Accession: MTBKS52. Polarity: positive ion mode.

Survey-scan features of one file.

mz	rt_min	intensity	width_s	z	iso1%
223.992	13.39	1.8e1	4	-	-
110.022	13.40	2.1e1	18	-	-
101.076	13.40	1.9e1	7	-	-
375.231	13.40	1.6e1	4	-	-
184.985	13.41	6.0e1	16	-	-
336.312	13.41	3.7e1	6	-	-
506.228	13.41	1.6e1	3	-	-
336.317	13.42	4.6e1	6	-	-
112.525	13.44	2.4e1	8	-	-
537.168	13.44	2.1e1	6	-	-
241.879	13.45	1.5e1	5	-	-
113.969	13.46	1.7e1	5	-	-
115.967	13.47	2.5e1	3	-	-
506.232	13.49	3.5e1	4	-	-
186.973	13.49	2.8e1	5	-	-
263.228	13.49	1.7e1	4	-	-
243.876	13.50	2.3e1	4	-	-
531.231	13.51	5.8e1	11	-	-
917.425	13.51	1.8e1	3	-	-
547.360	13.51	1.6e1	5	-	-
615.368	13.51	3.6e1	6	-	-
580.179	13.51	1.7e1	4	-	-
165.987	13.51	1.5e1	11	-	-
492.253	13.52	5.2e1	8	-	-
112.521	13.52	3.3e1	45	-	-
1047.404	13.52	1.8e1	3	-	-
532.245	13.52	1.7e1	6	-	-
529.355	13.53	4.7e1	6	-	-
991.472	13.53	3.5e1	10	-	-
304.965	13.53	3.0e1	4	-	-
291.099	13.53	1.5e1	7	-	-
336.309	13.54	4.7e1	5	-	-
615.360	13.54	3.3e1	7	-	-
600.366	13.54	2.2e1	3	-	-
893.398	13.55	5.3e1	5	1	64
966.448	13.55	3.9e1	4	-	-
987.431	13.55	2.9e1	4	-	-
484.244	13.55	2.5e1	4	-	-
115.970	13.55	2.4e1	9	-	-
888.462	13.56	2.7e1	6	-	-
530.354	13.56	2.1e1	6	-	-
300.969	13.56	1.9e1	11	-	-
291.594	13.56	1.8e1	5	-	-
302.966	13.56	6.5e1	15	-	-
143.964	13.56	4.1e1	6	-	-
1021.360	13.56	2.2e1	7	-	-
965.454	13.57	6.8e1	9	-	-
182.965	13.57	2.7e1	4	-	-
271.085	13.57	2.7e1	7	-	-
270.593	13.57	2.4e1	4	-	-
270.086	13.58	5.9e1	13	-	-
893.413	13.58	4.0e1	5	-	-
711.140	13.58	2.4e1	7	-	-
186.984	13.58	2.4e1	3	-	-
466.244	13.59	5.7e1	6	-	-
541.153	13.59	5.6e1	16	-	-
578.148	13.59	2.8e1	6	-	-
182.970	13.59	2.3e1	6	-	-
290.601	13.60	5.0e1	9	-	-
511.199	13.60	3.4e1	4	-	-
540.155	13.61	3.2e1	7	-	-
917.433	13.61	2.6e1	8	-	-
223.980	13.61	2.1e1	4	-	-
888.477	13.61	1.7e1	4	1	71
506.237	13.62	5.3e1	4	-	-
113.019	13.62	2.6e1	14	-	-
507.221	13.62	1.9e1	4	-	-
543.137	13.62	1.6e1	4	-	-
435.223	13.63	3.1e1	5	-	-
290.596	13.64	3.8e1	3	-	-
817.441	13.64	1.5e1	4	-	-
534.251	13.65	2.5e1	4	-	-
186.974	13.66	2.4e1	5	-	-
100.017	13.66	1.8e1	10	-	-
633.367	13.67	2.6e1	3	-	-
537.156	13.67	2.5e1	3	-	-
457.204	13.68	5.0e1	5	-	-
418.226	13.68	4.9e1	8	-	-
277.209	13.69	7.0e1	6	1	23
263.226	13.71	6.7e1	11	-	-
333.121	13.72	4.3e1	5	-	-
269.958	13.72	1.5e1	5	-	-
243.874	13.73	3.1e1	3	-	-
376.298	13.73	3.7e1	6	-	-
319.286	13.73	2.3e1	3	-	-
457.214	13.75	5.3e1	3	-	-
115.970	13.75	2.5e1	9	-	-
817.447	13.75	1.5e1	6	-	-
482.304	13.76	3.5e1	3	-	-
563.353	13.78	3.2e1	2	-	-
839.432	13.78	1.5e1	3	-	-
545.355	13.79	6.7e1	6	-	-
747.381	13.79	5.6e1	7	-	-
141.980	13.79	4.2e1	7	-	-
742.416	13.79	2.9e1	7	-	-
493.143	13.80	1.6e1	5	-	-
154.969	13.82	1.5e1	4	-	-
182.963	13.83	4.0e1	13	-	-
748.377	13.83	2.6e1	6	-	-
142.989	13.84	1.8e1	5	-	-
280.258	13.84	1.7e1	8	-	-
184.985	13.88	8.1e1	25	-	-
599.368	13.88	2.5e1	5	-	-
145.953	13.89	2.6e1	8	-	-
338.259	13.89	1.7e1	5	-	-
313.896	13.89	1.6e1	9	-	-
341.251	13.89	1.5e1	4	-	-
113.969	13.91	1.6e1	4	-	-
817.448	13.91	1.6e1	4	-	-
115.970	13.93	2.8e1	18	-	-
491.134	13.93	2.3e1	5	-	-
141.000	13.94	4.9e1	7	-	-
241.878	13.94	1.7e1	6	-	-
100.014	13.94	1.7e1	5	-	-
466.200	13.95	2.3e1	3	-	-
508.310	13.96	3.8e1	6	-	-
633.366	13.97	5.1e1	3	-	-
600.368	13.98	6.5e1	5	-	-
633.375	13.98	5.8e1	7	-	-
615.361	13.98	4.7e1	5	-	-
110.021	13.98	2.4e1	13	-	-
616.361	13.99	4.9e1	5	-	-
141.987	14.00	4.4e1	6	-	-
140.998	14.00	4.0e1	3	-	-
352.298	14.00	3.0e1	3	-	-
617.374	14.00	5.9e1	7	1	47
616.374	14.00	3.6e1	7	-	-
143.962	14.02	6.1e1	15	-	-
243.879	14.02	3.5e1	14	-	-
141.983	14.04	5.5e1	6	-	-
485.084	14.04	2.6e1	4	-	-
223.982	14.05	2.4e1	18	-	-
263.229	14.06	8.2e1	6	-	-
337.258	14.06	6.9e1	8	-	-
140.999	14.07	3.2e1	10	-	-
435.228	14.07	1.8e1	4	-	-
145.958	14.08	2.4e1	4	-	-
245.872	14.10	2.1e1	5	-	-
309.095	14.12	2.5e1	4	-	-
223.166	14.12	2.1e1	4	-	-
610.330	14.13	5.3e1	6	-	-
639.357	14.13	2.5e1	4	-	-
601.385	14.14	4.7e1	3	-	-
332.132	14.14	4.5e1	5	-	-
457.214	14.14	2.7e1	5	-	-
655.353	14.14	2.6e1	4	-	-
101.075	14.14	2.6e1	15	-	-
209.150	14.14	2.0e1	3	-	-
137.137	14.14	1.6e1	3	-	-
243.205	14.15	3.6e1	5	-	-
109.106	14.15	2.5e1	5	-	-
618.385	14.15	2.4e1	4	-	-
320.245	14.15	1.9e1	4	-	-
457.199	14.16	2.2e1	5	-	-
873.329	14.16	1.7e1	4	-	-
110.021	14.16	1.5e1	9	-	-
600.372	14.16	7.4e1	6	-	-
571.425	14.17	2.7e1	4	-	-
506.223	14.17	2.7e1	3	-	-
867.246	14.19	4.4e1	3	-	-
1094.068	14.20	3.6e1	6	-	-
1098.070	14.20	2.0e1	3	-	-
805.295	14.20	1.7e1	4	-	-
814.330	14.21	8.5e1	9	-	-
758.469	14.21	7.8e1	8	-	-
798.469	14.21	6.2e1	8	-	-
817.326	14.21	3.6e1	5	-	-
1449.749	14.21	3.4e1	3	-	-
766.340	14.21	3.2e1	5	-	-
587.301	14.21	3.1e1	5	-	-
727.359	14.21	3.0e1	4	-	-
692.354	14.21	2.9e1	6	-	-
273.073	14.22	6.8e1	7	-	-
764.316	14.22	6.1e1	3	-	-
253.171	14.22	4.7e1	4	-	-
1479.719	14.22	2.6e1	5	-	-
179.145	14.22	2.5e1	5	-	-
184.985	14.22	5.0e1	3	-	-
609.318	14.22	3.7e1	6	-	-
779.403	14.22	1.9e1	5	-	-
1122.509	14.22	1.6e1	4	-	-
714.429	14.23	6.6e1	6	-	-
691.358	14.23	5.8e1	5	-	-
731.396	14.23	4.2e1	6	-	-
1145.621	14.23	3.2e1	4	-	-
1247.550	14.23	2.8e1	3	-	-
760.330	14.23	2.8e1	8	-	-
808.325	14.23	2.6e1	5	-	-
1961.953	14.23	2.5e1	4	-	-
290.604	14.23	1.7e1	3	-	-
270.084	14.24	6.6e1	7	2	28
812.468	14.24	6.0e1	7	-	-
1421.814	14.24	4.7e1	4	1	107
701.330	14.24	4.5e1	3	-	-
1438.822	14.24	4.2e1	5	1	94
833.231	14.24	2.0e1	6	-	-
851.241	14.24	1.9e1	5	-	-
832.216	14.24	1.9e1	5	-	-
1805.934	14.24	1.7e1	3	-	-
815.328	14.25	8.5e1	9	1	58
